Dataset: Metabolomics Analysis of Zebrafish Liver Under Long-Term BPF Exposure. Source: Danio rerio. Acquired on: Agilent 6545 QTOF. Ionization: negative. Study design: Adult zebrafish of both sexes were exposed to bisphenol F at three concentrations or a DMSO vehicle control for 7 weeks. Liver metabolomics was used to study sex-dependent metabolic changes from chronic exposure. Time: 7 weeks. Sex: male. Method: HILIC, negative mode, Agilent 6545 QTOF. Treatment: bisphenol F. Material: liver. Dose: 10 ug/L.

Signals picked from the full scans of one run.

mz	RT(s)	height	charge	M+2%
195.9	332	2.5e2	-	-
123.9	335	2.7e2	-	-
242.1	341	2.7e2	-	-
208.9	350	2.9e2	-	-
101.1	355	2.8e2	-	-
169.1	422	2.5e2	-	-
188.0	432	2.7e2	-	-
560.9	453	2.7e2	-	-
135.0	483	2.9e2	-	-
81.0	507	2.9e2	-	-
174.0	511	2.6e2	-	-
97.0	555	2.4e2	-	-
293.2	563	2.6e2	-	-
232.9	599	2.6e2	-	-
121.0	606	2.6e2	-	-
87.0	626	2.4e2	-	-
157.1	629	2.7e2	-	-
232.9	630	2.7e2	-	-
143.1	641	2.7e2	-	-
107.9	642	2.7e2	-	-
97.0	668	2.5e2	-	-
157.1	670	2.6e2	-	-
89.0	672	2.6e2	-	-
143.1	690	2.9e2	-	-
89.0	694	2.7e2	-	-
107.9	699	2.9e2	-	-
89.0	707	2.7e2	-	-
250.0	721	2.5e2	-	-
133.0	753	2.6e2	-	-
250.0	759	2.3e2	-	-
133.0	764	2.9e2	-	-
293.2	770	2.7e2	-	-
123.9	801	2.7e2	-	-
173.0	814	2.6e2	-	-
96.0	814	2.6e2	-	-
77.0	931	2.9e2	-	-
265.0	966	2.9e2	-	-
95.0	1035	2.7e2	-	-
325.0	1068	2.9e2	-	-
246.0	1077	2.4e2	-	-
